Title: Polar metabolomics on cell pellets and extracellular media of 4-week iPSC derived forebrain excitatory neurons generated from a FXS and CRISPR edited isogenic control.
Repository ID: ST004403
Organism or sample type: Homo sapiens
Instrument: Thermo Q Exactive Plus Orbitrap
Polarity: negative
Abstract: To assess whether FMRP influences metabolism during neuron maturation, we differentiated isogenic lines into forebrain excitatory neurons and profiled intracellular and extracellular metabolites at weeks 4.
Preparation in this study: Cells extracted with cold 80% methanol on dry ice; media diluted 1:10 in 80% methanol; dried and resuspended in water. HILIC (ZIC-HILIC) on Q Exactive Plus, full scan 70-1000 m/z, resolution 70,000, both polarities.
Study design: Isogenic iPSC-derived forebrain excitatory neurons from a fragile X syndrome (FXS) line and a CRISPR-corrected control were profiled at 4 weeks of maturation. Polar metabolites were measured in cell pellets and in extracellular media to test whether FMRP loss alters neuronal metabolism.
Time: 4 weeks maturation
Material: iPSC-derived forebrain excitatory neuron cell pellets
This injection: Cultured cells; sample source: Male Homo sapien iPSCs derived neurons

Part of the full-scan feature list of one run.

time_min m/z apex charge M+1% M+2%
2.16 199.134 2.2e5 - - -
2.16 267.161 1.7e5 - - -
2.16 113.060 1.6e5 - - -
2.16 120.032 1.6e5 - - -
2.16 72.008 1.4e5 - - -
2.16 225.149 1.9e5 - - -
2.18 155.107 5.7e5 - - -
2.18 237.113 3.1e5 - - -
2.18 169.123 2.4e5 - - -
2.18 221.082 2.4e5 - - -
2.18 315.197 1.4e5 1 22 13
2.18 229.144 1.1e5 - - -
2.18 500.279 1.0e5 1 27 -
2.18 227.165 9.9e4 - - -
2.20 213.149 2.3e5 - - -
2.20 406.174 1.2e5 - - -
2.20 126.055 1.1e5 - - -
2.21 616.472 1.4e5 - - -
2.23 227.093 2.1e5 - - -
2.23 119.048 1.8e5 - - -
2.23 192.089 1.7e5 - - -
2.23 226.093 1.3e5 - - -
2.23 753.565 1.1e5 - - -
2.25 193.086 2.9e5 - - -
2.25 72.992 1.7e5 - - -
2.25 93.027 1.7e5 - - -
2.25 148.014 1.2e5 - - -
2.25 273.135 1.0e5 - - -
2.25 556.327 1.7e5 1 30 -
2.27 121.028 2.7e5 - - -
2.27 99.055 2.6e5 - - -
2.27 177.055 1.5e5 - - -
2.27 211.081 1.4e5 - - -
2.27 181.072 1.3e5 - - -
2.30 234.113 1.9e5 - - -
2.30 144.110 1.8e5 - - -
2.32 141.091 2.1e5 - - -
2.32 159.084 1.8e5 - - -
2.32 227.129 1.4e5 - - -
2.34 142.040 7.3e5 - - -
2.34 237.089 6.0e5 - - -
2.34 188.094 5.7e5 - - -
2.34 243.100 5.7e5 - - -
2.34 239.105 5.5e5 - - -
2.34 212.057 4.5e5 - - -
2.34 224.094 4.3e5 - - -
2.34 218.104 4.3e5 - - -
2.34 93.045 4.1e5 - - -
2.34 219.088 3.9e5 - - -
2.34 108.032 3.4e5 - - -
2.34 267.100 3.2e5 - - -
2.34 125.071 3.2e5 - - -
2.34 178.073 3.1e5 - - -
2.34 106.043 3.0e5 - - -
2.34 220.084 3.0e5 - - -
2.34 266.117 3.0e5 - - -
2.34 249.090 2.8e5 - - -
2.34 124.059 2.7e5 - - -
2.34 122.054 2.6e5 - - -
2.34 176.093 2.5e5 - - -
2.34 151.070 2.3e5 - - -
2.34 216.052 2.2e5 - - -
2.34 141.020 2.2e5 - - -
2.34 226.084 2.1e5 - - -
2.34 148.070 2.1e5 - - -
2.34 185.118 2.0e5 - - -
2.34 148.087 2.0e5 - - -
2.34 263.105 1.9e5 - - -
2.34 235.074 1.8e5 - - -
2.34 270.111 1.8e5 - - -
2.34 229.109 1.8e5 - - -
2.34 110.071 1.8e5 - - -
2.34 175.025 1.8e5 - - -
2.34 84.044 1.8e5 - - -
2.34 134.059 1.7e5 - - -
2.34 167.045 1.7e5 - - -
2.34 224.069 1.7e5 - - -
2.34 135.970 1.6e5 - - -
2.34 147.075 1.6e5 - - -
2.34 235.083 1.4e5 - - -
2.34 280.132 1.4e5 - - -
2.34 209.082 1.2e5 - - -
2.34 246.063 1.1e5 - - -
2.34 228.101 1.1e5 - - -
2.35 415.140 1.9e5 1 25 -
2.35 307.133 1.6e5 - - -
2.37 99.044 2.0e5 - - -
2.37 160.087 1.7e5 - - -
2.37 144.043 1.6e5 - - -
2.37 267.124 1.1e5 - - -
2.39 121.028 4.3e5 - - -
2.39 301.121 3.4e5 1 13 -
2.39 285.127 2.5e5 1 32 -
2.39 242.566 1.0e5 - - -
2.40 524.208 5.4e5 1 27 -
2.40 542.219 4.2e5 1 29 -
2.40 554.219 3.4e5 1 33 -
2.40 486.140 3.1e5 1 21 -
2.40 586.245 2.6e5 1 24 -
2.40 522.192 2.2e5 1 39 -
2.40 447.130 1.6e5 1 28 -
2.42 337.116 5.4e5 1 17 -
2.42 215.093 4.6e5 - - -
2.42 171.102 4.4e5 - - -
2.42 163.076 4.1e5 - - -
2.42 149.060 4.0e5 - - -
2.42 155.070 3.2e5 - - -
2.42 127.075 3.1e5 - - -
2.42 151.075 2.6e5 - - -
2.42 201.113 2.0e5 - - -
2.42 241.108 2.0e5 - - -
2.42 259.119 1.9e5 - - -
2.42 133.065 1.8e5 - - -
2.42 123.044 1.6e5 - - -
2.42 169.086 1.4e5 - - -
2.42 245.104 1.2e5 - - -
2.42 277.130 1.1e5 - - -
2.42 225.113 9.5e4 - - -
2.42 572.229 1.1e5 1 31 -
2.44 127.050 5.8e5 - - -
2.44 134.006 5.1e5 - - -
2.44 118.903 4.3e5 - - -
2.44 116.906 4.2e5 - - -
2.44 180.033 3.3e5 - - -
2.44 202.109 2.6e5 - - -
2.44 167.057 2.4e5 - - -
2.44 231.088 2.2e5 - - -
2.44 192.088 2.1e5 - - -
2.44 163.039 2.0e5 - - -
2.44 164.071 1.9e5 - - -
2.44 120.900 1.5e5 - - -
2.44 265.085 1.5e5 - - -
2.44 147.084 1.5e5 - - -
2.44 205.109 1.5e5 - - -
2.44 221.068 1.5e5 - - -
2.44 233.104 1.4e5 - - -
2.44 140.071 1.3e5 - - -
2.44 269.080 1.1e5 - - -
2.44 223.083 1.0e5 - - -
2.44 299.114 1.8e5 - - -
2.46 132.019 6.2e5 - - -
2.46 211.073 6.0e5 - - -
2.46 178.061 5.9e5 - - -
2.46 241.084 4.7e5 1 5 23
2.46 171.011 4.0e5 - - -
2.46 118.004 4.0e5 - - -
2.46 147.055 3.7e5 - - -
2.46 232.084 3.7e5 - - -
2.46 253.085 3.2e5 - - -
2.46 188.082 2.3e5 - - -
2.46 271.095 2.0e5 - - -
2.46 258.100 2.0e5 - - -
2.46 160.896 2.0e5 - - -
2.46 179.093 2.0e5 - - -
2.46 285.111 2.0e5 - - -
2.46 85.039 1.9e5 - - -
2.46 281.116 1.8e5 - - -
2.46 294.111 1.7e5 - - -
2.46 127.014 1.7e5 - - -
2.46 151.039 1.7e5 - - -
2.46 245.079 1.7e5 - - -
2.46 182.056 1.7e5 - - -
2.46 125.054 1.5e5 - - -
2.46 308.127 1.3e5 - - -
2.46 248.115 1.3e5 - - -
2.46 226.092 1.2e5 - - -
2.46 305.127 1.2e5 - - -
2.46 283.131 1.2e5 - - -
2.46 298.106 1.1e5 - - -
2.46 225.078 1.1e5 - - -
2.46 270.100 1.1e5 - - -
2.46 287.126 1.0e5 - - -
2.46 231.052 1.0e5 - - -
2.46 251.069 9.7e4 - - -
2.46 242.116 9.6e4 - - -
2.47 242.068 1.5e5 - - -
2.47 283.095 1.3e5 - - -
2.49 110.024 5.8e5 - - -
2.49 172.991 5.4e5 - - -
2.49 112.039 4.3e5 - - -
2.49 169.097 3.6e5 - - -
2.49 192.077 2.8e5 - - -
2.49 157.086 2.8e5 - - -
2.49 146.024 2.3e5 - - -
2.49 107.060 2.2e5 - - -
2.49 253.121 2.1e5 - - -
2.49 85.003 1.8e5 - - -
2.49 420.070 1.7e5 - - -
2.49 126.066 1.3e5 - - -
2.49 260.079 1.0e5 - - -
2.49 236.079 9.9e4 - - -
2.49 244.084 2.8e5 - - -
2.51 147.030 7.5e5 - - -
2.51 139.050 6.9e5 - - -
2.51 113.034 6.5e5 - - -
2.51 94.029 6.3e5 - - -
2.51 205.073 5.9e5 - - -
2.51 151.050 5.9e5 - - -
2.51 199.073 5.8e5 - - -
2.51 104.024 5.5e5 - - -
2.51 193.072 5.3e5 - - -
2.51 140.046 5.2e5 - - -
2.51 170.046 3.7e5 - - -
2.51 242.105 3.7e5 - - -
2.51 257.116 3.4e5 1 7 -
2.51 230.068 3.3e5 - - -
2.51 187.098 2.8e5 - - -
2.51 126.030 2.8e5 - - -
2.51 149.071 2.5e5 - - -
2.51 227.068 2.5e5 - - -
2.51 217.084 2.3e5 - - -
2.51 278.116 2.2e5 - - -
2.51 153.066 2.2e5 - - -
2.51 206.068 2.1e5 - - -
2.51 208.062 2.0e5 - - -
2.51 257.079 2.0e5 - - -
2.51 239.069 2.0e5 - - -
2.51 229.073 1.6e5 - - -
2.51 280.096 1.6e5 - - -
2.51 256.121 1.5e5 - - -
2.51 165.066 1.5e5 - - -
2.51 265.121 1.4e5 - - -
2.51 214.092 1.3e5 - - -
2.51 271.131 1.2e5 - - -
2.51 309.122 1.1e5 - - -
2.51 232.120 1.1e5 - - -
2.51 335.091 9.8e4 - - -
2.52 273.111 1.7e5 - - -
2.52 296.127 1.6e5 - - -
2.53 159.030 7.0e5 - - -
2.53 166.061 6.5e5 - - -
2.53 158.035 6.4e5 - - -
2.53 176.046 5.8e5 - - -
2.53 199.062 5.6e5 - - -
2.53 182.047 5.3e5 - - -
2.53 179.057 5.1e5 - - -
2.53 176.057 4.9e5 - - -
2.53 115.029 4.8e5 - - -
2.53 162.030 4.6e5 - - -
2.53 117.045 4.3e5 - - -
2.53 95.060 3.9e5 - - -
2.53 218.068 3.5e5 - - -
2.53 217.073 3.4e5 - - -
2.53 181.051 2.7e5 - - -
2.53 108.044 2.7e5 - - -
2.53 268.096 2.1e5 - - -
2.53 106.043 2.1e5 - - -
2.53 107.049 2.0e5 - - -
2.53 215.105 2.0e5 - - -
2.53 204.052 1.8e5 - - -
2.53 113.060 1.5e5 - - -
2.53 204.077 1.4e5 - - -
2.53 194.093 1.1e5 - - -
2.53 247.095 9.9e4 - - -
2.56 155.035 7.8e5 - - -
2.56 200.057 7.2e5 - - -
2.56 191.057 7.1e5 - - -
2.56 169.051 6.4e5 - - -
2.56 230.105 5.2e5 - - -
2.56 203.057 5.1e5 - - -
2.56 226.073 4.6e5 - - -
2.56 185.046 4.5e5 - - -
2.56 172.051 4.1e5 - - -
2.56 172.070 3.8e5 - - -
2.56 213.078 3.8e5 - - -
2.56 240.089 3.7e5 - - -
2.56 201.089 3.5e5 - - -
2.56 154.061 3.4e5 - - -
2.56 190.062 3.3e5 - - -
2.56 141.020 2.8e5 - - -
2.56 215.057 2.7e5 - - -
2.56 197.058 2.6e5 - - -
2.56 106.043 2.6e5 - - -
2.56 186.067 2.6e5 - - -
2.56 199.098 2.2e5 - - -
2.56 259.095 2.2e5 - - -
2.56 194.056 2.1e5 - - -
2.56 231.100 2.1e5 - - -
2.56 256.095 2.1e5 - - -
2.56 168.041 2.1e5 - - -
2.56 174.030 2.0e5 - - -
2.56 176.093 2.0e5 - - -
2.56 164.065 2.0e5 - - -
2.56 129.045 2.0e5 - - -
2.56 198.042 1.9e5 - - -
2.56 199.081 1.7e5 - - -
2.56 211.062 1.6e5 - - -
2.56 120.032 1.6e5 - - -
2.56 279.100 1.5e5 - - -
2.56 256.084 1.5e5 - - -
2.56 794.557 1.5e5 - - -
2.56 160.896 1.5e5 - - -
2.56 276.101 1.4e5 - - -
2.56 224.058 1.4e5 - - -
2.56 252.090 1.4e5 - - -
2.56 229.120 1.3e5 - - -
2.56 272.116 1.3e5 - - -
2.56 235.083 1.3e5 - - -
2.56 228.052 1.1e5 - - -
2.56 297.111 1.1e5 - - -
2.56 211.082 1.1e5 - - -
2.56 266.080 9.8e4 - - -
2.56 306.111 9.7e4 - - -
2.56 310.106 9.6e4 - - -
2.56 291.112 9.5e4 - - -
2.56 246.100 2.3e5 - - -
2.58 76.003 7.5e5 - - -
2.58 143.070 2.6e5 - - -
2.58 215.068 2.4e5 - - -
2.58 175.025 2.1e5 - - -
2.58 190.081 1.8e5 - - -
2.58 201.041 1.7e5 - - -
2.58 148.087 1.3e5 - - -
2.58 260.116 1.3e5 - - -
2.61 255.100 4.3e5 - - -
2.61 162.893 1.9e5 - - -
2.61 163.025 1.4e5 - - -
2.61 234.063 1.0e5 - - -
2.61 209.068 9.7e4 - - -
2.63 139.061 1.8e5 - - -
2.63 96.032 1.3e5 - - -
2.63 174.049 1.2e5 - - -
2.65 100.003 2.7e5 - - -
2.65 85.003 2.0e5 - - -
2.65 178.081 1.6e5 - - -
2.65 83.013 1.6e5 - - -
2.65 163.069 1.3e5 - - -
2.65 156.041 1.2e5 - - -
2.65 129.029 1.2e5 - - -
2.65 161.054 1.1e5 - - -
2.66 336.132 1.0e5 - - -
2.68 190.054 4.2e5 - - -
2.68 109.003 3.0e5 - - -
2.68 141.030 2.5e5 - - -
2.68 126.019 2.3e5 - - -
2.68 123.038 1.9e5 - - -
2.68 167.045 1.6e5 - - -
2.68 101.034 9.7e4 - - -
2.70 134.046 3.8e5 - - -
2.70 189.041 3.4e5 - - -
2.70 119.048 2.5e5 - - -
2.70 121.003 1.8e5 - - -
2.70 181.072 1.6e5 - - -
2.70 108.027 1.3e5 - - -
2.70 135.970 1.3e5 - - -
2.70 185.070 1.3e5 - - -
2.70 111.044 1.2e5 - - -
2.70 96.019 1.1e5 - - -
2.70 112.998 1.1e5 - - -
2.73 170.996 1.6e5 - - -
2.73 131.070 1.4e5 - - -
2.73 71.012 1.3e5 - - -
2.77 196.062 7.6e5 - - -
2.77 151.062 5.7e5 - - -
2.77 229.084 4.6e5 - - -
2.77 149.082 3.7e5 - - -
2.77 146.046 3.7e5 - - -
2.77 197.083 3.7e5 - - -
2.77 144.019 3.7e5 - - -
2.77 269.116 2.9e5 - - -
2.77 96.044 2.6e5 - - -
2.77 282.111 2.5e5 - - -
2.77 195.067 2.5e5 - - -
2.77 106.043 2.4e5 - - -
2.77 189.089 2.4e5 - - -
2.77 226.110 2.3e5 - - -
2.77 254.105 2.2e5 - - -
2.77 186.041 2.2e5 - - -
2.77 110.071 1.8e5 - - -
2.77 185.057 1.6e5 - - -
2.77 202.109 1.4e5 - - -
2.77 197.046 1.4e5 - - -
2.77 279.112 1.1e5 - - -
2.77 214.092 1.1e5 - - -
2.77 224.069 9.9e4 - - -
2.77 261.111 9.7e4 - - -
2.80 138.030 7.0e5 - - -
2.80 227.105 4.0e5 - - -
2.80 106.048 3.5e5 - - -
2.80 152.082 2.5e5 - - -
2.80 180.041 2.0e5 - - -
2.80 103.029 1.8e5 - - -
2.80 188.046 1.7e5 - - -
2.80 207.052 1.6e5 - - -
2.80 192.041 1.5e5 - - -
2.80 120.043 1.2e5 - - -
2.80 292.132 1.1e5 - - -
2.82 97.065 1.5e5 - - -
2.85 100.039 6.5e5 - - -
2.87 151.039 1.0e5 - - -
2.89 115.039 4.3e5 - - -
2.89 194.104 2.7e5 - - -
2.89 83.032 1.6e5 - - -
2.89 71.012 1.4e5 - - -
2.89 130.050 1.3e5 - - -
2.89 156.041 1.1e5 - - -
2.92 100.945 1.5e5 - - -
2.92 126.055 1.5e5 - - -
2.92 99.044 1.2e5 - - -
2.92 97.065 1.1e5 - - -
